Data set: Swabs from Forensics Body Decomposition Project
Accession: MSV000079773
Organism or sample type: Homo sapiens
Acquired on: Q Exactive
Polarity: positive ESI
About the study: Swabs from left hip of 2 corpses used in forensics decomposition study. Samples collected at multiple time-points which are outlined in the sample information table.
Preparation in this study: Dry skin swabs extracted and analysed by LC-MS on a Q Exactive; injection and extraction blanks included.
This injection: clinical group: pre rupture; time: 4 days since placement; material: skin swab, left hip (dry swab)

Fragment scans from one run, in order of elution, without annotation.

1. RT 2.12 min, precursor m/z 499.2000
163.028 5
189.046 4
207.054 10
233.069 21
251.080 15
259.085 3
277.095 20
303.111 6
321.121 6
365.148 5
409.174 12
453.200 100
454.204 26
455.205 4
480.249 6
481.252 3

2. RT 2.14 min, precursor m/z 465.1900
87.047 2
161.135 1
207.054 1
231.084 3
275.110 5
301.077 2
305.158 2
319.090 2
347.057 1
349.183 2
363.162 8
364.165 1
365.147 2
407.079 1
407.188 17
408.191 4
421.168 1
435.220 36
465.193 100

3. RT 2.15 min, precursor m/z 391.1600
149.023 26
150.027 3
167.034 3
261.130 2
319.136 25
320.139 4
333.151 1
345.152 1
347.131 2
391.155 100

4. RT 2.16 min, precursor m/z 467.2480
435.220 78
436.223 19
437.230 3
467.246 100

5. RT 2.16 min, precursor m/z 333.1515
89.061 1
111.043 1
149.061 1
171.065 1
174.075 1
179.038 1
192.045 1
196.088 1
199.097 1
214.058 1
240.116 1
243.120 3
259.117 1
273.104 1
273.130 11
274.134 2
284.143 1
289.102 1
293.078 1
303.147 1
311.089 1
333.156 100

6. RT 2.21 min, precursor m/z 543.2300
163.028 5
189.046 4
207.054 12
233.069 18
251.080 14
277.096 23
278.104 3
303.111 7
321.122 7
347.137 4
365.148 4
409.173 4
453.200 10
497.227 100
498.230 26
499.230 4
524.274 3

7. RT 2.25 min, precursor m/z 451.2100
111.042 3
127.037 4
349.182 4
391.145 4
391.194 100
392.197 20
393.205 5

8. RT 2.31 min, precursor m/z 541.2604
482.265 1
483.268 1
523.271 1
541.262 100

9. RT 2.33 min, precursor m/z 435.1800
89.060 4
305.157 17
363.099 3
363.120 5
363.162 100
364.165 19
375.198 5
377.178 9
389.178 7

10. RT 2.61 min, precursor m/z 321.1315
87.045 1
89.060 1
95.087 1
119.087 1
133.088 1
187.060 1
321.136 100

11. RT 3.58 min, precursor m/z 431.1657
87.045 3
89.060 10
133.086 6
137.060 4
150.037 7
178.032 100
179.035 12
310.089 5
370.110 7

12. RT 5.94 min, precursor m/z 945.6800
87.045 4
89.060 23
133.086 14
177.112 4
311.294 100
312.297 28

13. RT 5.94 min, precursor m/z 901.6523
87.044 4
89.060 21
133.086 13
177.112 3
311.261 5
311.294 100
312.297 27

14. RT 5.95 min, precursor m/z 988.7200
87.045 5
89.060 20
133.086 14
311.244 3
311.261 5
311.294 100
312.297 16

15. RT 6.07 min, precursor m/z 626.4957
85.102 4
89.060 31
133.086 19
177.112 6
283.263 100
284.266 23
311.294 4
312.297 4
325.310 5
326.313 7

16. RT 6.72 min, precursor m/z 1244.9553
89.060 4
133.086 4
283.263 100
284.266 17
311.294 95
312.297 19

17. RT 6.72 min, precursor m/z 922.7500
81.070 3
85.102 4
87.045 4
89.060 9
95.086 4
133.086 4
269.247 35
270.251 7
283.263 100
284.266 20
297.242 14
297.279 73
298.281 15
311.294 54
312.297 8
922.754 5

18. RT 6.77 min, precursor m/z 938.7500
81.070 3
87.045 3
89.060 7
95.086 4
133.086 4
241.216 6
255.231 24
256.236 4
269.247 86
270.251 15
283.263 100
284.266 16
297.278 23
298.282 4
311.294 10
312.297 3
938.747 4

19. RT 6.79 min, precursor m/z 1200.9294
89.060 4
95.086 3
133.086 3
283.263 100
284.266 17
311.294 97
312.297 19

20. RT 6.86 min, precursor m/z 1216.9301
89.060 3
255.232 11
283.233 5
283.263 100
284.266 18
311.294 13

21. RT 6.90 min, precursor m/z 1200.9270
89.060 4
283.263 100
284.266 17
311.294 98
312.297 18

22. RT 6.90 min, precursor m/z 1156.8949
89.060 4
95.086 3
283.263 100
284.266 18
311.294 99
312.297 19

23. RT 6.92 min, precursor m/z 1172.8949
89.060 4
255.232 10
283.263 100
284.266 17
311.294 12

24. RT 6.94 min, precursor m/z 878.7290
89.060 6
95.086 3
255.231 4
269.247 37
270.251 7
283.263 100
284.266 19
297.278 75
298.282 16
311.294 53
312.298 10
878.725 4

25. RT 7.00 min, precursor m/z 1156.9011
89.060 3
283.263 100
284.266 17
311.294 95
312.297 18

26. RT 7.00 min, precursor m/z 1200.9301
81.070 3
87.044 3
89.060 6
95.086 4
133.086 4
283.263 100
284.266 18
309.278 3
311.294 88
312.298 16

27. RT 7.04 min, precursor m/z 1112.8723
95.086 3
283.263 100
284.266 19
311.294 96
312.297 19

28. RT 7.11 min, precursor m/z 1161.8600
79.055 1
81.071 1
87.045 1
89.056 1
89.061 3
91.055 1
91.924 1
91.929 1
93.071 1
95.087 1
114.109 1
119.087 1
133.087 2
133.102 1
135.118 1
145.103 1
173.135 1
283.267 3
284.271 4
285.273 3
311.299 5
312.303 4
313.307 3
451.002 1
454.121 1
464.366 1
695.830 1
877.601 1
1161.856 100

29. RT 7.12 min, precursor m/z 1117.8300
79.055 1
81.071 1
87.045 2
89.061 2
91.925 1
95.087 1
109.102 1
131.087 1
199.170 4
283.268 3
284.267 3
285.272 1
311.295 7
312.297 5
313.306 2
314.308 1
833.577 2
834.580 1
861.605 2
862.611 1
1117.830 100

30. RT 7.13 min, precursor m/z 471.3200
91.925 1
112.148 1
120.966 13
132.104 1
165.880 1
200.241 5
223.167 8
285.128 3
287.141 1
289.154 11
303.133 22
304.139 1
305.149 5
399.092 1
471.320 100

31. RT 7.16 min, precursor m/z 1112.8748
283.263 100
284.266 18
311.294 96
312.297 20

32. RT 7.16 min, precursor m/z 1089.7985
85.103 1
89.060 2
283.263 4
284.266 4
285.269 2
286.277 1
311.299 1
312.297 1
395.394 1
833.553 2
834.558 2
1089.799 100

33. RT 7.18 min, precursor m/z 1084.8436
255.231 17
283.263 100
284.266 19
311.294 15
312.297 3

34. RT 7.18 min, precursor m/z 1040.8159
255.232 9
283.263 100
284.266 19
311.294 11

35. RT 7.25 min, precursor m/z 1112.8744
283.263 100
284.266 18
311.294 96
312.297 19

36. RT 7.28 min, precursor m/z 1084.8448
89.060 4
255.232 31
256.235 5
281.247 4
283.263 100
284.266 19
311.294 36
312.297 8

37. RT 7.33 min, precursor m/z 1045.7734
85.103 1
89.061 1
115.077 1
117.093 1
256.239 1
283.263 1
284.266 2
285.274 1
311.298 1
312.303 1
761.515 1
789.531 2
790.547 1
1043.766 1
1045.773 100

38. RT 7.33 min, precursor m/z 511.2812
85.103 4
89.060 13
133.086 7
142.938 100
144.936 3
200.240 14

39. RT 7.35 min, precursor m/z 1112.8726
89.060 4
95.086 4
283.263 100
284.266 18
311.294 97
312.297 20
1112.873 3

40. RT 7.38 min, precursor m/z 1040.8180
255.232 30
256.235 5
283.263 100
284.266 18
311.294 29
312.297 7
